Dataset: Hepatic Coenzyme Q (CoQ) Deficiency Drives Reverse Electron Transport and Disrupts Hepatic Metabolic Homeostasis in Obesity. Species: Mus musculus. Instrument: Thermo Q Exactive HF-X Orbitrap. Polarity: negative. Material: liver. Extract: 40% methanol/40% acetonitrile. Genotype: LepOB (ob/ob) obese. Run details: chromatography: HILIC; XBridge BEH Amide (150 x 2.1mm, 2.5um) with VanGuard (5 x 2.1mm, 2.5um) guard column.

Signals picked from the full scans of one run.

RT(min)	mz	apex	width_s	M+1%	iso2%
2.00	80.917	6.1e5	5	-	-
2.00	200.862	6.0e5	7	-	-
2.00	220.767	5.8e5	5	-	-
2.00	78.919	5.1e5	5	-	-
2.00	182.811	4.8e5	8	-	-
2.00	169.850	2.6e5	5	-	-
2.00	204.858	2.3e5	7	-	-
2.00	226.761	2.2e5	5	-	-
2.02	94.981	9.4e5	37	-	-
2.04	158.911	2.0e5	29	-	-
2.14	172.958	6.2e5	31	-	-
2.14	99.006	2.0e5	16	-	-
2.27	116.929	5.3e5	24	-	-
2.27	295.031	3.2e5	5	-	-
2.27	197.032	2.4e5	7	-	-
2.29	412.117	6.1e6	5	19	30
2.29	117.056	8.6e5	7	5	-
2.29	604.144	4.6e5	5	22	27
2.31	254.015	1.1e6	12	7	2
2.31	112.988	6.7e5	7	4	-
2.31	99.009	5.9e5	5	4	-
2.31	236.005	4.0e5	12	7	-
2.31	172.098	2.5e5	7	8	-
2.34	173.009	2.7e6	9	6	1
2.34	129.019	1.5e6	12	5	-
2.34	190.036	1.4e6	11	6	1
2.34	347.026	7.6e5	7	10	-
2.34	111.009	6.6e5	19	5	-
2.34	247.843	5.9e5	27	3	33
2.34	102.020	5.9e5	12	4	-
2.34	245.845	5.3e5	30	3	-
2.34	299.006	4.4e5	45	-	-
2.34	233.030	4.2e5	12	7	-
2.34	364.052	4.0e5	8	12	-
2.34	138.860	3.9e5	31	-	-
2.34	147.030	3.0e5	7	5	-
2.34	145.014	2.9e5	14	7	-
2.34	365.036	2.6e5	7	17	-
2.34	269.889	2.5e5	34	-	-
2.34	191.020	2.4e5	19	6	-
2.34	271.888	2.3e5	34	6	-
2.34	85.029	2.1e5	19	-	-
2.36	290.945	4.1e5	12	4	-
2.36	112.923	2.5e5	13	-	-
2.36	223.020	2.2e5	45	-	-
2.40	232.764	6.9e5	11	-	-
2.40	230.766	4.1e5	11	-	-
2.40	234.761	4.1e5	11	-	-
2.49	155.874	3.4e5	16	-	-
2.49	116.973	3.2e5	15	-	-
2.51	71.014	2.1e6	7	3	-
2.51	226.012	2.1e6	23	7	32
2.51	223.798	8.9e5	40	-	-
2.51	221.801	7.1e5	40	-	-
2.51	225.796	4.3e5	38	-	-
2.58	398.101	2.4e5	7	-	-
2.60	96.970	2.1e5	9	-	-
2.63	243.062	4.1e5	7	-	-
2.65	169.834	3.2e6	8	-	-
2.65	167.837	2.5e6	15	-	-
2.65	123.902	1.6e6	31	-	-
2.65	171.832	1.4e6	8	-	-
2.65	165.837	7.6e5	4	-	-
2.65	279.039	7.4e5	8	10	31
2.65	125.899	3.9e5	32	-	-
2.65	111.009	3.5e5	8	-	-
2.65	173.829	3.1e5	15	-	-
2.65	197.808	2.9e5	8	-	-
2.65	195.811	2.3e5	8	-	-
2.65	96.922	2.3e5	9	-	-
2.67	226.996	8.4e6	23	7	33
2.67	142.999	4.8e6	24	5	-
2.67	208.986	2.9e6	23	6	32
2.67	134.895	2.0e6	16	-	-
2.67	136.892	6.9e5	16	-	-
2.67	135.895	2.4e5	14	-	-
2.72	92.928	4.1e6	10	-	-
2.72	146.867	2.0e6	7	-	-
2.72	96.922	4.8e5	6	-	-
2.72	166.018	4.8e5	6	-	-
2.72	202.828	2.6e5	7	-	-
2.72	152.884	2.3e5	11	-	-
2.72	164.838	2.1e5	10	-	-
2.74	94.925	2.8e6	10	-	-
2.74	144.870	2.1e6	7	-	-
2.74	162.843	1.5e6	10	-	-
2.74	128.892	1.3e6	7	11	103
2.74	164.840	1.3e6	8	-	-
2.74	148.864	6.4e5	7	-	-
2.74	192.959	6.4e5	15	-	-
2.74	166.835	5.2e5	10	-	-
2.74	262.784	5.0e5	8	-	-
2.74	264.781	3.6e5	8	-	-
2.74	204.825	3.5e5	8	-	-
2.74	260.787	3.1e5	8	-	-
2.74	208.935	3.0e5	7	-	-
2.74	166.837	2.9e5	8	-	-
2.74	150.887	2.2e5	11	-	-
2.74	270.798	2.2e5	11	-	-
2.76	134.865	1.7e7	38	-	-
2.76	132.868	1.6e7	38	-	-
2.76	136.863	6.3e6	38	-	-
2.76	163.840	1.3e6	11	-	-
2.76	165.837	1.3e6	8	-	-
2.76	138.860	8.3e5	36	-	-
2.76	167.835	4.0e5	11	-	-
2.76	268.801	3.3e5	11	-	-
2.76	111.009	3.0e5	16	-	-
2.76	168.914	2.8e5	14	-	-
2.76	194.956	2.1e5	15	-	-
2.76	266.804	2.1e5	11	-	-
2.79	125.900	6.1e5	31	4	40
2.83	103.040	3.5e5	8	-	-
2.83	155.874	3.3e5	37	-	-
2.83	116.973	2.9e5	12	-	-
2.85	116.929	2.2e5	7	-	-
2.85	139.985	2.2e5	8	-	-
2.92	398.101	4.0e6	7	18	32
2.92	124.991	2.6e6	7	2	5
2.92	101.061	2.1e5	52	-	-
2.94	157.037	4.0e6	6	5	-
2.94	97.004	3.9e5	6	-	-
2.94	239.040	3.1e5	6	-	-
2.94	114.031	3.0e5	6	-	-
3.00	245.845	5.8e5	35	-	-
3.00	101.061	2.1e5	9	-	-
3.07	247.843	5.9e5	35	-	-
3.18	236.759	4.1e5	31	-	-
3.21	230.766	1.2e6	45	-	-
3.23	232.764	2.1e6	31	-	-
3.23	234.762	1.3e6	29	-	-
3.30	158.910	2.1e5	33	-	-
3.34	254.982	2.1e6	5	6	4
3.34	156.912	6.9e5	38	-	-
3.34	174.993	5.6e5	94	-	-
3.34	299.006	4.7e5	86	-	-
3.34	112.923	4.0e5	38	-	-
3.34	180.957	3.5e5	84	5	48
3.34	99.006	2.6e5	27	3	-
3.48	89.025	2.5e7	10	4	1
3.48	201.038	1.9e6	8	6	-
3.48	186.923	1.6e6	11	3	57
3.48	171.028	1.4e6	11	5	1
3.48	247.014	4.4e5	10	8	-
3.48	277.854	3.3e5	11	-	-
3.48	275.856	2.7e5	11	-	-
3.48	190.918	2.3e5	10	-	-
3.52	103.040	1.1e6	10	5	-
3.52	151.026	2.0e5	7	-	-
3.64	189.041	4.1e5	9	6	-
3.78	203.083	4.9e5	7	12	-
3.80	230.766	9.3e5	12	-	-
3.83	218.103	3.5e5	7	10	-
3.90	164.072	1.4e6	9	9	-
3.92	172.958	9.2e5	53	-	-
3.92	245.845	5.6e5	76	4	-
3.92	271.888	2.8e5	44	7	19
3.92	158.911	2.2e5	30	-	-
3.92	249.841	2.2e5	53	-	-
3.94	223.020	3.0e5	86	-	-
3.94	243.062	2.4e5	8	12	-
4.09	130.087	3.9e6	9	6	-
4.09	247.843	5.8e5	54	-	-
4.09	212.091	5.0e5	9	8	-
4.09	269.889	2.8e5	45	8	-
4.09	154.947	2.2e5	53	-	-
4.13	116.929	4.7e5	92	-	-
4.15	75.009	2.3e5	6	-	-
4.20	119.035	5.0e5	7	5	-
4.25	181.029	5.3e5	5	-	-
4.25	259.013	3.1e5	7	-	-
4.25	182.032	2.1e5	6	-	-
4.29	181.010	2.9e5	13	-	-
4.29	204.971	2.7e5	11	-	-
4.29	154.018	2.6e5	5	-	-
4.32	128.035	1.5e6	5	5	-
4.32	99.006	4.6e5	14	2	-
4.32	151.061	3.6e5	9	6	-
4.34	94.981	1.3e6	79	-	-
4.34	146.046	8.8e5	5	5	-
4.34	194.906	3.1e5	85	-	-
4.34	165.034	2.3e5	7	-	-
4.34	76.970	2.1e5	20	-	-
4.38	119.017	3.7e5	51	3	-
4.38	98.972	3.5e5	7	-	-
4.38	164.000	2.0e5	9	-	-
4.41	126.011	2.8e5	5	-	-
4.41	101.061	2.7e5	24	-	-
4.41	418.001	2.6e5	50	-	-
4.43	136.863	8.0e5	6	-	-
4.45	124.033	2.3e5	6	-	-
4.47	249.022	2.2e6	10	4	9
4.47	126.011	3.8e5	11	-	-
4.47	101.061	2.7e5	7	-	-
4.47	123.931	2.0e5	8	-	-
4.51	124.032	2.4e5	7	-	-
4.53	187.072	1.6e6	12	6	-
4.53	176.093	3.3e5	8	8	-
4.53	123.982	2.5e5	10	-	-
4.55	130.087	3.0e6	11	7	-
